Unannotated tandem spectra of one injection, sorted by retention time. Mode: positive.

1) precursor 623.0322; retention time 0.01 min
[
269.921 (4)
289.929 (5)
329.948 (4)
331.942 (9)
333.939 (4)
351.950 (8)
353.946 (4)
373.956 (4)
393.963 (21)
413.969 (11)
415.966 (11)
455.982 (15)
457.978 (5)
475.988 (18)
477.984 (33)
478.982 (4)
540.004 (87)
541.006 (10)
558.014 (27)
623.032 (100)
]

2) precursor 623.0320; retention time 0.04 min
[
287.932 (4)
289.929 (6)
290.914 (4)
329.947 (4)
331.941 (9)
333.939 (4)
351.950 (8)
393.963 (21)
395.957 (4)
411.973 (4)
413.970 (13)
415.965 (11)
455.983 (19)
457.977 (6)
475.990 (20)
477.985 (35)
478.986 (4)
540.004 (90)
541.007 (11)
558.014 (28)
623.032 (100)
]

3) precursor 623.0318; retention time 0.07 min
[
287.934 (4)
289.930 (5)
329.947 (4)
331.943 (10)
333.937 (4)
351.949 (6)
353.945 (5)
373.955 (4)
393.963 (20)
413.970 (12)
415.965 (11)
455.982 (15)
457.979 (5)
475.989 (19)
477.985 (31)
478.983 (4)
540.003 (85)
541.007 (9)
558.015 (26)
623.032 (100)
]

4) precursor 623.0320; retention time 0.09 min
[
269.921 (4)
289.929 (5)
290.914 (4)
331.942 (10)
351.950 (8)
353.945 (4)
393.963 (20)
413.970 (13)
415.966 (13)
455.983 (18)
457.979 (6)
475.989 (19)
477.985 (32)
540.004 (86)
541.006 (9)
558.015 (27)
623.032 (100)
]

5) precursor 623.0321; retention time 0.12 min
[
289.929 (5)
331.943 (10)
351.951 (8)
353.945 (4)
373.956 (4)
393.963 (20)
395.961 (4)
413.969 (12)
415.966 (12)
455.983 (16)
457.979 (5)
475.989 (20)
477.985 (35)
540.004 (92)
541.006 (10)
558.016 (28)
623.032 (100)
]

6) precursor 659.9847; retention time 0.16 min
[
323.187 (7)
325.203 (20)
326.199 (5)
327.219 (14)
339.181 (15)
340.187 (15)
341.198 (100)
342.201 (20)
343.177 (10)
343.215 (37)
344.213 (7)
353.195 (7)
354.185 (6)
355.179 (29)
355.227 (5)
356.185 (9)
356.223 (5)
357.193 (23)
359.211 (11)
494.174 (5)
602.020 (14)
622.029 (9)
]

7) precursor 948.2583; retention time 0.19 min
[
323.187 (3)
325.202 (57)
326.206 (18)
327.217 (100)
328.221 (34)
329.235 (3)
622.031 (3)
644.013 (52)
645.020 (10)
]

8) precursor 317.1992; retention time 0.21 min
[
93.036 (11)
105.038 (11)
126.942 (9)
138.944 (11)
144.957 (12)
154.941 (19)
156.938 (11)
162.969 (18)
164.965 (8)
172.954 (9)
173.957 (10)
182.940 (47)
184.937 (12)
190.967 (27)
192.963 (16)
200.952 (44)
202.951 (15)
218.964 (100)
219.965 (20)
220.963 (19)
228.986 (13)
268.949 (8)
]

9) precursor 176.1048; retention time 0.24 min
[
60.042 (3)
60.989 (7)
75.005 (4)
82.029 (5)
84.993 (49)
85.997 (3)
88.989 (100)
89.025 (8)
102.061 (3)
107.001 (5)
114.060 (20)
116.076 (27)
117.025 (47)
118.030 (4)
127.033 (5)
128.079 (34)
129.079 (5)
133.025 (4)
142.059 (5)
144.076 (3)
174.089 (84)
176.105 (84)
]

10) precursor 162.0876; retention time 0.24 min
[
58.028 (2)
60.914 (2)
82.030 (2)
83.038 (2)
84.993 (11)
86.025 (2)
88.041 (2)
98.062 (3)
100.974 (2)
101.027 (3)
102.059 (45)
103.006 (21)
103.059 (1)
114.061 (8)
116.076 (8)
118.055 (2)
129.082 (2)
135.006 (1)
144.057 (2)
160.073 (24)
160.111 (5)
162.088 (100)
]

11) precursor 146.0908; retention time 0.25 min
[
58.028 (3)
61.913 (5)
62.909 (6)
84.007 (3)
84.045 (4)
86.984 (4)
87.009 (76)
88.011 (3)
98.058 (4)
98.976 (3)
99.946 (4)
100.044 (5)
100.078 (8)
101.013 (6)
101.949 (3)
128.041 (17)
129.048 (10)
144.075 (100)
146.090 (20)
]

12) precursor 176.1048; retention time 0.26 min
[
60.989 (7)
71.010 (9)
75.006 (6)
84.046 (8)
84.993 (77)
87.032 (5)
88.989 (100)
107.003 (5)
114.060 (25)
115.065 (5)
116.076 (32)
117.025 (65)
118.030 (6)
121.057 (5)
121.914 (6)
127.034 (5)
128.078 (28)
129.082 (5)
142.058 (8)
174.001 (5)
174.090 (73)
176.104 (86)
]

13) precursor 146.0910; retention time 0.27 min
[
60.042 (5)
84.045 (7)
87.010 (44)
91.019 (7)
103.939 (7)
105.971 (6)
109.985 (7)
119.958 (6)
127.993 (5)
129.048 (6)
130.053 (7)
144.075 (100)
146.090 (21)
]

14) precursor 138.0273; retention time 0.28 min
[
65.000 (6)
66.004 (2)
67.015 (1)
77.997 (20)
79.004 (8)
80.011 (2)
92.015 (46)
93.023 (22)
94.031 (52)
95.035 (3)
96.010 (13)
110.003 (2)
110.029 (13)
119.004 (3)
120.013 (2)
125.018 (3)
136.010 (3)
138.027 (100)
]

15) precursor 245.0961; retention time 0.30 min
[
84.993 (5)
110.029 (5)
127.021 (7)
137.043 (31)
138.030 (4)
149.045 (4)
150.053 (20)
151.059 (7)
153.040 (5)
155.057 (9)
156.056 (7)
163.060 (6)
166.050 (6)
168.068 (6)
184.061 (20)
185.069 (7)
186.078 (100)
187.081 (10)
199.087 (8)
209.072 (11)
230.072 (30)
245.097 (42)
]

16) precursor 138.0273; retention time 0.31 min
[
65.000 (3)
67.016 (1)
77.997 (13)
79.005 (8)
92.015 (35)
93.022 (17)
94.031 (55)
95.036 (5)
96.010 (8)
99.990 (1)
110.004 (2)
110.029 (11)
119.005 (2)
125.016 (2)
136.011 (4)
138.027 (100)
]

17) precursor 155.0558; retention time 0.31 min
[
68.012 (3)
95.026 (24)
109.045 (100)
110.052 (60)
111.058 (7)
137.043 (11)
155.056 (44)
]

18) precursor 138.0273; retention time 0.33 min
[
65.000 (5)
66.007 (2)
67.015 (2)
77.997 (21)
79.004 (8)
92.015 (53)
93.023 (18)
94.031 (64)
95.034 (5)
96.011 (6)
97.015 (2)
110.028 (16)
111.030 (2)
124.011 (1)
125.017 (3)
136.012 (6)
136.035 (2)
138.028 (100)
]

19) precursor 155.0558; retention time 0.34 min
[
68.011 (3)
95.027 (22)
109.045 (100)
110.052 (62)
111.059 (8)
137.043 (12)
155.056 (43)
]

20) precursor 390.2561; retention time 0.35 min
[
100.043 (71)
123.051 (36)
133.038 (36)
135.052 (39)
143.059 (46)
145.074 (39)
147.054 (45)
149.069 (65)
155.060 (38)
157.073 (35)
159.055 (35)
171.094 (48)
173.074 (38)
175.088 (55)
185.073 (38)
211.126 (48)
269.172 (35)
341.164 (56)
359.172 (40)
371.172 (100)
374.221 (46)
390.251 (63)
]

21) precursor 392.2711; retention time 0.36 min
[
91.020 (5)
100.043 (8)
105.039 (8)
107.053 (7)
109.033 (8)
119.055 (7)
145.073 (7)
157.076 (10)
159.055 (5)
169.076 (5)
173.073 (5)
175.087 (9)
183.094 (5)
185.074 (11)
203.088 (6)
209.111 (6)
374.224 (7)
374.258 (6)
376.240 (8)
390.207 (8)
390.252 (6)
392.271 (100)
]

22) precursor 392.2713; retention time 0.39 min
[
100.042 (3)
105.037 (4)
107.052 (2)
119.054 (4)
123.051 (2)
131.057 (2)
133.073 (2)
145.074 (3)
147.087 (3)
157.073 (2)
159.093 (3)
165.067 (2)
175.087 (4)
185.074 (3)
185.110 (3)
213.105 (2)
311.186 (2)
355.182 (2)
374.261 (6)
390.195 (3)
390.256 (3)
392.272 (100)
]

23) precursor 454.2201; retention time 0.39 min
[
119.055 (9)
133.074 (10)
137.994 (100)
143.058 (9)
145.075 (13)
147.089 (10)
155.062 (10)
157.075 (10)
159.091 (10)
171.093 (13)
173.110 (11)
183.094 (24)
201.104 (11)
211.128 (18)
215.124 (14)
253.178 (33)
263.163 (10)
271.190 (24)
281.178 (38)
299.188 (51)
300.191 (12)
317.197 (13)
]

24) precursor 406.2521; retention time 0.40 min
[
88.041 (7)
105.038 (8)
131.056 (7)
133.072 (9)
143.058 (10)
145.075 (15)
159.055 (7)
169.077 (19)
171.093 (8)
209.114 (7)
211.129 (8)
225.109 (8)
227.126 (7)
299.189 (9)
357.160 (12)
358.230 (9)
360.244 (100)
361.246 (29)
376.237 (14)
377.241 (9)
390.255 (8)
406.250 (7)
]

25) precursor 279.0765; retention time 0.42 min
[
92.015 (30)
93.021 (4)
95.028 (3)
107.028 (2)
108.013 (61)
109.016 (4)
110.029 (3)
122.041 (8)
123.049 (3)
124.057 (100)
125.043 (3)
125.061 (7)
155.986 (44)
156.989 (4)
186.011 (39)
187.014 (3)
204.023 (57)
205.025 (3)
206.021 (3)
213.094 (24)
214.096 (3)
279.076 (12)
]

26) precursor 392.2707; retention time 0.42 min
[
95.053 (11)
109.032 (10)
119.054 (10)
121.073 (10)
145.073 (16)
149.071 (13)
155.059 (10)
157.077 (16)
159.091 (16)
171.056 (12)
175.088 (16)
185.074 (11)
191.083 (10)
203.089 (10)
267.162 (11)
371.062 (12)
374.222 (12)
374.257 (11)
376.243 (10)
390.196 (17)
390.258 (22)
392.269 (100)
]

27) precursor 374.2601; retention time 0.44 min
[
58.026 (100)
91.019 (9)
121.073 (11)
131.057 (13)
136.082 (6)
137.093 (12)
143.056 (9)
145.075 (10)
149.069 (8)
157.077 (9)
159.096 (8)
169.077 (7)
183.089 (9)
187.090 (8)
213.108 (9)
331.947 (8)
337.165 (22)
355.177 (59)
356.182 (25)
358.226 (6)
372.238 (6)
374.259 (75)
]

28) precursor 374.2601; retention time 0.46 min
[
58.026 (37)
93.035 (35)
95.016 (51)
119.056 (70)
131.057 (43)
137.093 (88)
143.059 (46)
145.073 (39)
157.076 (36)
159.055 (35)
161.072 (43)
169.078 (35)
173.072 (100)
181.078 (36)
185.109 (33)
199.125 (35)
212.100 (48)
255.121 (59)
271.155 (33)
355.178 (93)
356.182 (34)
374.260 (74)
]

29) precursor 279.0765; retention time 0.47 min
[
65.000 (3)
84.923 (2)
92.015 (29)
93.019 (4)
95.027 (4)
108.012 (63)
109.014 (2)
110.028 (3)
122.042 (8)
123.050 (4)
124.057 (100)
125.040 (3)
125.061 (5)
155.986 (39)
156.988 (2)
186.011 (38)
187.016 (2)
204.023 (45)
206.023 (3)
213.094 (22)
214.095 (3)
279.076 (10)
]

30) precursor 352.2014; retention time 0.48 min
[
98.027 (100)
99.010 (24)
105.037 (13)
107.052 (13)
109.034 (22)
117.039 (16)
131.056 (21)
133.072 (15)
135.052 (17)
137.068 (15)
143.059 (13)
147.090 (17)
149.071 (14)
157.075 (16)
175.088 (18)
199.090 (18)
208.149 (15)
217.104 (15)
288.181 (26)
306.196 (21)
316.181 (45)
334.188 (38)
]

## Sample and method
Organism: Sarcophyton glaucum
Instrument: maXis
Preparation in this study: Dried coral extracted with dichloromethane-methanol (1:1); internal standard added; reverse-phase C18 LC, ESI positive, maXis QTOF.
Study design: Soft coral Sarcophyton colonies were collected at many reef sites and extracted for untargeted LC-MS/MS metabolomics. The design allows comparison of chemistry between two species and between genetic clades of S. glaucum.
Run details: genotype: clade F; method: C18 reverse phase, ESI positive, maXis; extract: dichloromethane-methanol (1:1); latitude and longitude as deposited: 7.18 N, 134.36 E; material: soft coral tissue, dried
Data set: Sarcophyton coral samples from Palau
Keywords: coral
Repository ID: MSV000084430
